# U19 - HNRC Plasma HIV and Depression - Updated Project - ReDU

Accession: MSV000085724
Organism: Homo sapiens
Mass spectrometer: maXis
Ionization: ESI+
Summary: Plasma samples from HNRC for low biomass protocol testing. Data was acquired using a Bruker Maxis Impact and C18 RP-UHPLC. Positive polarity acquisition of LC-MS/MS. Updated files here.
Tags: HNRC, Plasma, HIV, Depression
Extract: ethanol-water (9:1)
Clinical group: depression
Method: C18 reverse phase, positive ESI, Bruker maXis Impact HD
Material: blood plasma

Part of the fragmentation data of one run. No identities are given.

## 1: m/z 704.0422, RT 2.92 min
mass/charge | 84.0823 | 602.0429 | 622.0287 | 644.0095 | 645.0154
Abundance | 50 | 85 | 85 | 1000 | 131

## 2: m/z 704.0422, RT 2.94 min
mass/charge | 84.0816 | 602.0269 | 622.0216 | 644.0119 | 645.0188
Abundance | 54 | 202 | 77 | 1000 | 208

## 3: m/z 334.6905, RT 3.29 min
mass/charge | 86.0973 | 110.0718 | 223.1556 | 225.0985 | 234.1354 | 251.1501 | 260.1128 | 278.1244 | 290.1624 | 296.1358
Abundance | 225 | 1000 | 158 | 224 | 129 | 135 | 153 | 202 | 177 | 196

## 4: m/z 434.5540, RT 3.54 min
mass/charge | 115.0888 | 120.0821 | 136.0752 | 155.0830 | 175.0779 | 193.0808 | 222.0916 | 239.1132 | 287.1500 | 352.2032
Abundance | 530 | 648 | 365 | 644 | 335 | 496 | 411 | 1000 | 551 | 335

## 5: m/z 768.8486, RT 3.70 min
mass/charge | 159.0777 | 187.0712 | 274.1041 | 313.1146 | 445.2516 | 574.2958 | 645.3322 | 646.3333 | 758.4160 | 768.8479
Abundance | 216 | 459 | 350 | 222 | 612 | 459 | 1000 | 329 | 514 | 253

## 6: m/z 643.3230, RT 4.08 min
mass/charge | 86.0984 | 110.0722 | 173.0937 | 173.1287 | 201.0870 | 201.1249 | 252.1136 | 272.1597 | 322.1882 | 602.0228
Abundance | 126 | 143 | 76 | 1000 | 120 | 482 | 90 | 139 | 130 | 107

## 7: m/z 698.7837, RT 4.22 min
mass/charge | 120.0819 | 121.0857 | 177.0875 | 207.1162 | 235.1080 | 324.1584 | 382.1756 | 497.2063 | 611.2354 | 622.0309
Abundance | 1000 | 78 | 805 | 113 | 134 | 177 | 86 | 176 | 122 | 132

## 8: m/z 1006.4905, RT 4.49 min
mass/charge | 263.1394 | 367.2370 | 395.2307 | 400.2007 | 563.2838 | 731.8407 | 808.8778 | 809.3797 | 809.8796 | 1006.4916
Abundance | 604 | 227 | 246 | 173 | 163 | 210 | 521 | 527 | 268 | 1000

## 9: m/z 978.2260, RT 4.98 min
mass/charge | 357.2045 | 358.2108 | 622.0276 | 644.0106 | 645.0161
Abundance | 390 | 109 | 41 | 1000 | 175

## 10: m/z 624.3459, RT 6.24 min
mass/charge | 255.2115 | 331.9550 | 393.9721 | 413.9781 | 455.9872 | 475.9934 | 477.9901 | 540.0067 | 558.0162 | 622.0291
Abundance | 16 | 16 | 23 | 17 | 20 | 28 | 47 | 125 | 39 | 1000

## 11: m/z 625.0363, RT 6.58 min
mass/charge | 331.9552 | 393.9713 | 455.9883 | 475.9939 | 477.9890 | 540.0067 | 541.0094 | 558.0168 | 622.0288 | 623.0313
Abundance | 16 | 25 | 23 | 25 | 46 | 119 | 18 | 41 | 1000 | 202

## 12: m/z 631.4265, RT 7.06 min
mass/charge | 317.1790 | 318.1803 | 335.1900 | 336.1953 | 337.1960 | 353.2007 | 354.2047 | 355.2057 | 371.2110 | 595.4020
Abundance | 335 | 76 | 1000 | 185 | 44 | 795 | 156 | 27 | 25 | 36

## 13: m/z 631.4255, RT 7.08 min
mass/charge | 122.0592 | 317.1794 | 318.1866 | 335.1912 | 336.1919 | 353.2009 | 354.2044 | 355.2020
Abundance | 30 | 404 | 48 | 1000 | 176 | 666 | 116 | 39

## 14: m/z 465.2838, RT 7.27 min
mass/charge | 155.0077 | 292.3001 | 293.3055 | 294.3125 | 310.3101 | 341.1795 | 359.1901 | 390.2818 | 446.2990 | 465.2834
Abundance | 81 | 1000 | 294 | 55 | 292 | 64 | 64 | 115 | 52 | 465

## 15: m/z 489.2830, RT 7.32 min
mass/charge | 341.1790 | 359.1937 | 365.2007 | 401.1680 | 437.1886 | 443.2604 | 489.2822
Abundance | 178 | 143 | 54 | 83 | 95 | 58 | 1000

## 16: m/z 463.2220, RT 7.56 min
mass/charge | 98.9853 | 105.0682 | 124.9384 | 131.0871 | 171.1137 | 176.9916 | 203.1798 | 227.1828 | 461.2061 | 463.2185
Abundance | 28 | 28 | 42 | 28 | 39 | 66 | 22 | 27 | 1000 | 178

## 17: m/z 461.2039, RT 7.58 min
mass/charge | 124.9395 | 159.0001 | 461.2037
Abundance | 37 | 27 | 1000

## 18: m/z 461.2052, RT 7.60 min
mass/charge | 185.1347 | 295.2015 | 345.2354 | 415.1843 | 459.3034 | 461.2065
Abundance | 50 | 81 | 89 | 67 | 48 | 1000

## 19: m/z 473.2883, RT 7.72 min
mass/charge | 187.1503 | 263.2322 | 473.2901
Abundance | 113 | 128 | 1000

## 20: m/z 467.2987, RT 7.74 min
mass/charge | 98.9845 | 155.0120 | 173.1338 | 201.1613 | 294.3170 | 295.3192 | 312.3284 | 313.2533 | 392.2927 | 467.2976
Abundance | 167 | 124 | 72 | 70 | 1000 | 193 | 157 | 94 | 79 | 292

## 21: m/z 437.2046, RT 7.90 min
mass/charge | 95.0853 | 124.9368 | 155.0101 | 239.2352 | 437.2021
Abundance | 18 | 38 | 150 | 18 | 1000

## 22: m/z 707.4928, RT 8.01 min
mass/charge | 425.2930 | 449.2802 | 707.4910
Abundance | 29 | 25 | 1000

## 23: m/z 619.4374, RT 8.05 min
mass/charge | 331.9558 | 393.9716 | 413.9773 | 415.9734 | 455.9888 | 475.9922 | 477.9901 | 540.0067 | 558.0167 | 619.4386
Abundance | 95 | 178 | 106 | 125 | 162 | 186 | 360 | 1000 | 304 | 403

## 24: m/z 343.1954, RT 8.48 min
mass/charge | 107.0846 | 119.0181 | 183.0685 | 205.0506 | 211.0654 | 242.0704 | 263.0970 | 281.1120 | 341.2553 | 343.1949
Abundance | 44 | 32 | 35 | 31 | 51 | 33 | 45 | 33 | 33 | 1000

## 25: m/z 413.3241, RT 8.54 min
mass/charge | 123.0422 | 319.1972 | 337.2068 | 355.2142 | 413.3246
Abundance | 102 | 76 | 329 | 50 | 1000

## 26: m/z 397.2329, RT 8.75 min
mass/charge | 107.0865 | 325.2133 | 326.2160 | 327.2169 | 397.2309
Abundance | 36 | 1000 | 236 | 30 | 677

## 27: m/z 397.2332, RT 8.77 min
mass/charge | 123.0441 | 325.2118 | 326.2119 | 397.2342
Abundance | 32 | 1000 | 137 | 408

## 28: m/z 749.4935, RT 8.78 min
mass/charge | 325.2125 | 326.2131 | 397.2328 | 398.2368 | 399.2380
Abundance | 103 | 30 | 1000 | 259 | 43

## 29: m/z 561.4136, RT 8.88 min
mass/charge | 211.0929 | 281.1764 | 301.2102 | 337.2358 | 338.2376 | 339.2574 | 543.4079 | 559.1321 | 559.3986 | 561.4122
Abundance | 15 | 34 | 24 | 54 | 17 | 19 | 28 | 32 | 62 | 1000

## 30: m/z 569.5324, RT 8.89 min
mass/charge | 117.0364 | 123.0433 | 279.1602 | 317.2503 | 318.2576 | 513.2888 | 535.3371 | 536.3404 | 551.5160 | 569.5322
Abundance | 47 | 45 | 54 | 116 | 59 | 106 | 287 | 115 | 74 | 1000

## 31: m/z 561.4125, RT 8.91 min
mass/charge | 281.1736 | 283.1902 | 337.2335 | 339.2528 | 357.0696 | 423.2410 | 447.2490 | 559.1311 | 559.3998 | 561.4109
Abundance | 67 | 29 | 49 | 73 | 20 | 30 | 26 | 1000 | 124 | 692

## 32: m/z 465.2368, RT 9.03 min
mass/charge | 124.9396 | 155.0137 | 161.1340 | 205.0826 | 225.0345 | 293.1400 | 415.3519 | 463.2695 | 463.3741 | 465.2358
Abundance | 49 | 50 | 43 | 55 | 38 | 38 | 49 | 45 | 139 | 1000

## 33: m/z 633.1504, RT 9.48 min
mass/charge | 223.0635 | 224.0645 | 225.0604 | 283.0512 | 287.0089 | 355.0717 | 356.0733 | 357.0689 | 358.0688 | 633.1494
Abundance | 54 | 27 | 23 | 22 | 22 | 74 | 28 | 78 | 24 | 1000

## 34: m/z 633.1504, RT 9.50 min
mass/charge | 223.0656 | 225.0430 | 285.0107 | 286.0102 | 287.0087 | 355.0679 | 356.0730 | 357.0669 | 358.0687 | 633.1494
Abundance | 86 | 39 | 53 | 43 | 49 | 100 | 59 | 93 | 35 | 1000

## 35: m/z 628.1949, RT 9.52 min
mass/charge | 223.0651 | 225.0445 | 267.0002 | 281.0501 | 285.0111 | 299.0618 | 355.0705 | 356.0689 | 359.0307 | 371.1018
Abundance | 682 | 298 | 163 | 162 | 407 | 523 | 1000 | 288 | 219 | 227

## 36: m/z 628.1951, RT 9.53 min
mass/charge | 223.0641 | 225.0443 | 281.0512 | 285.0094 | 299.0641 | 355.0715 | 356.0688 | 357.0733 | 359.0293 | 371.1026
Abundance | 575 | 206 | 127 | 242 | 380 | 1000 | 397 | 176 | 277 | 174

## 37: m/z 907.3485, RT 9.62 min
mass/charge | 284.8184 | 401.2640 | 515.2063 | 741.3713 | 907.3477
Abundance | 15 | 50 | 17 | 16 | 1000

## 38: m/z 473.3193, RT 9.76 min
mass/charge | 184.8866 | 249.0692 | 305.1328 | 306.1323 | 361.1920 | 362.1973 | 417.2600 | 471.3345
Abundance | 74 | 223 | 502 | 109 | 1000 | 125 | 143 | 61

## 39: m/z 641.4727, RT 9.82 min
mass/charge | 359.2181 | 360.2246 | 361.2349 | 362.2349 | 639.4477 | 641.4668
Abundance | 46 | 39 | 1000 | 216 | 108 | 443

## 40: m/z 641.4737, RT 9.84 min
mass/charge | 303.8423 | 359.2150 | 361.2341 | 362.2384 | 363.2352 | 639.4510 | 641.4708
Abundance | 60 | 104 | 1000 | 149 | 81 | 96 | 580

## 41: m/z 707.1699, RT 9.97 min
mass/charge | 223.0658 | 299.0609 | 301.0602 | 355.0690 | 356.0714 | 357.0674 | 358.0699 | 360.0317 | 447.1220 | 707.1689
Abundance | 38 | 51 | 51 | 59 | 48 | 114 | 38 | 48 | 28 | 1000

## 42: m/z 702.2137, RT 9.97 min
mass/charge | 223.0644 | 281.0515 | 285.0102 | 299.0623 | 355.0702 | 356.0713 | 357.0685 | 359.0291 | 371.1016 | 429.0905
Abundance | 397 | 192 | 228 | 435 | 1000 | 320 | 198 | 397 | 252 | 265

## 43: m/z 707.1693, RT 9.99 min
mass/charge | 223.0652 | 225.0591 | 301.0608 | 355.0689 | 356.0702 | 357.0688 | 359.0325 | 361.0300 | 431.0873 | 707.1678
Abundance | 36 | 33 | 33 | 63 | 60 | 89 | 42 | 33 | 28 | 1000

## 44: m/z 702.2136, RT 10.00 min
mass/charge | 223.0647 | 285.0093 | 299.0626 | 355.0702 | 356.0718 | 357.0684 | 359.0290 | 360.0278 | 371.1017 | 429.0883
Abundance | 467 | 251 | 409 | 1000 | 288 | 215 | 490 | 159 | 223 | 202

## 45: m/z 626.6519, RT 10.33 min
mass/charge | 223.0644 | 355.0677 | 394.9745 | 540.0063 | 541.0121 | 542.0099 | 559.0195 | 623.0300 | 624.0349 | 625.0325
Abundance | 62 | 65 | 79 | 67 | 192 | 187 | 85 | 876 | 1000 | 153

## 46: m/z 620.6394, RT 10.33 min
mass/charge | 331.9553 | 393.9715 | 413.9760 | 415.9735 | 455.9880 | 475.9938 | 477.9908 | 540.0068 | 541.0098 | 558.0165
Abundance | 106 | 222 | 154 | 127 | 181 | 224 | 378 | 1000 | 105 | 335

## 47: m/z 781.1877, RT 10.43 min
mass/charge | 223.0649 | 285.0136 | 299.0662 | 301.0593 | 355.0684 | 356.0710 | 357.0694 | 361.0304 | 371.1029 | 781.1879
Abundance | 47 | 45 | 67 | 51 | 123 | 103 | 116 | 49 | 49 | 1000

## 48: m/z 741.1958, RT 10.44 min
mass/charge | 147.0667 | 149.0457 | 167.0557 | 239.0952 | 281.0505 | 299.0620 | 300.0614 | 341.0180 | 359.0276 | 415.0374
Abundance | 192 | 487 | 249 | 348 | 383 | 1000 | 220 | 201 | 402 | 291

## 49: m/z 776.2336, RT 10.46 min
mass/charge | 223.0636 | 281.0526 | 285.0103 | 299.0633 | 355.0699 | 356.0700 | 357.0691 | 359.0306 | 371.1015 | 429.0864
Abundance | 323 | 123 | 220 | 345 | 1000 | 352 | 159 | 400 | 321 | 206

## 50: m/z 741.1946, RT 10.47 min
mass/charge | 149.0455 | 167.0566 | 221.0860 | 239.0935 | 281.0511 | 299.0624 | 300.0645 | 355.0704 | 359.0293 | 415.0390
Abundance | 248 | 192 | 197 | 206 | 318 | 1000 | 306 | 216 | 455 | 309

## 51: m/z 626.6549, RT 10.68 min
mass/charge | 190.8995 | 355.0697 | 476.9944 | 541.0063 | 542.0165 | 559.0226 | 622.0302 | 623.0299 | 624.0356 | 625.0361
Abundance | 79 | 84 | 95 | 201 | 130 | 70 | 90 | 1000 | 914 | 148

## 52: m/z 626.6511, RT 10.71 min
mass/charge | 190.9010 | 355.0704 | 393.9772 | 541.0115 | 542.0145 | 559.0201 | 622.0211 | 623.0320 | 624.0330 | 625.0338
Abundance | 67 | 112 | 63 | 112 | 96 | 55 | 55 | 1000 | 797 | 110

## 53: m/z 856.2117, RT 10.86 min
mass/charge | 223.0628 | 299.0639 | 355.0722 | 356.0731 | 357.0687 | 358.0688 | 361.0298 | 372.1033 | 373.0996 | 856.2066
Abundance | 171 | 178 | 521 | 261 | 431 | 202 | 150 | 125 | 217 | 1000

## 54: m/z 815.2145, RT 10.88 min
mass/charge | 149.0456 | 221.0860 | 239.0948 | 285.0077 | 299.0625 | 300.0641 | 355.0706 | 356.0716 | 357.0708 | 359.0277
Abundance | 223 | 278 | 309 | 180 | 623 | 209 | 1000 | 250 | 215 | 254

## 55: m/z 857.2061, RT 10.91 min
mass/charge | 223.0665 | 355.0671 | 356.0686 | 357.0702 | 358.0681 | 361.0265 | 375.0990 | 431.0849 | 855.2031 | 857.2078
Abundance | 131 | 178 | 102 | 334 | 243 | 152 | 77 | 88 | 1000 | 713

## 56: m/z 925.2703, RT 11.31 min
mass/charge | 223.0641 | 299.0631 | 355.0701 | 356.0716 | 357.0701 | 359.0298 | 371.1009 | 372.1025 | 429.0887 | 430.0904
Abundance | 171 | 241 | 1000 | 363 | 221 | 312 | 451 | 165 | 357 | 160

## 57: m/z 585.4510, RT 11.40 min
mass/charge | 80.9479 | 115.9635 | 209.0784 | 217.0487 | 277.0667 | 311.1413 | 312.9323 | 504.9640 | 529.4061 | 585.4482
Abundance | 62 | 58 | 62 | 53 | 61 | 56 | 55 | 66 | 71 | 1000

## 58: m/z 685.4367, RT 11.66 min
mass/charge | 685.4358
Abundance | 1000

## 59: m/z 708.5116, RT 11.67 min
mass/charge | 439.2077 | 495.2712 | 496.2687 | 551.3284 | 552.3340 | 607.3913 | 608.3969 | 663.4523 | 664.4589 | 665.4652
Abundance | 152 | 671 | 254 | 1000 | 355 | 823 | 356 | 626 | 316 | 62

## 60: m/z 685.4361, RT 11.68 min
mass/charge | 685.4359
Abundance | 1000

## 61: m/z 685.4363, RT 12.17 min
mass/charge | 90.9750 | 135.0032 | 156.9868 | 158.9656 | 175.0360 | 216.9230 | 217.0821 | 226.9520 | 239.0923 | 685.4343
Abundance | 57 | 63 | 53 | 84 | 59 | 108 | 55 | 107 | 48 | 1000

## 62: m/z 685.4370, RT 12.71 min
mass/charge | 135.0037 | 148.9831 | 158.9626 | 191.0308 | 200.9552 | 216.9252 | 226.9513 | 343.2236 | 415.0085 | 685.4371
Abundance | 55 | 55 | 90 | 78 | 65 | 71 | 124 | 63 | 59 | 1000

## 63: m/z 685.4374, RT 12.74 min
mass/charge | 132.9888 | 158.9651 | 162.9996 | 174.9579 | 205.0388 | 218.9231 | 226.9504 | 287.1537 | 315.1890 | 685.4366
Abundance | 57 | 71 | 54 | 50 | 54 | 48 | 159 | 52 | 58 | 1000

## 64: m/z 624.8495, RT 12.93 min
mass/charge | 158.9657 | 226.9517 | 393.9714 | 413.9785 | 455.9879 | 477.9882 | 540.0060 | 558.0179 | 622.0283 | 623.0326
Abundance | 35 | 22 | 28 | 25 | 26 | 45 | 118 | 36 | 1000 | 185

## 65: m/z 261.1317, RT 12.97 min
mass/charge | 132.9886 | 161.0929 | 162.1038 | 164.1095 | 206.1215 | 261.1318
Abundance | 92 | 56 | 47 | 61 | 54 | 1000

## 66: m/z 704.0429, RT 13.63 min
mass/charge | 602.0236 | 644.0106 | 645.0159 | 646.0173
Abundance | 87 | 1000 | 157 | 55

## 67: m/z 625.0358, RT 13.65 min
mass/charge | 393.9724 | 413.9778 | 455.9883 | 475.9944 | 477.9903 | 540.0061 | 541.0086 | 558.0163 | 622.0287 | 623.0320
Abundance | 26 | 16 | 23 | 26 | 45 | 121 | 16 | 38 | 1000 | 189

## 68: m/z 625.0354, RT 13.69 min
mass/charge | 393.9702 | 413.9772 | 415.9721 | 455.9881 | 475.9933 | 477.9893 | 540.0056 | 558.0169 | 622.0289 | 623.0310
Abundance | 29 | 17 | 17 | 26 | 28 | 47 | 126 | 42 | 1000 | 183

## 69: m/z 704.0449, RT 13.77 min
mass/charge | 84.0799 | 602.0389 | 622.0255 | 644.0099 | 645.0222 | 646.0240
Abundance | 40 | 56 | 88 | 1000 | 110 | 41

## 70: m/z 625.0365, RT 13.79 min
mass/charge | 393.9719 | 413.9783 | 415.9724 | 455.9881 | 475.9948 | 477.9892 | 540.0064 | 558.0170 | 622.0291 | 623.0319
Abundance | 28 | 16 | 16 | 20 | 24 | 47 | 123 | 41 | 1000 | 189

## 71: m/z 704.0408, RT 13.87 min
mass/charge | 602.0239 | 622.0298 | 644.0120 | 645.0125 | 646.0056
Abundance | 129 | 42 | 1000 | 158 | 46
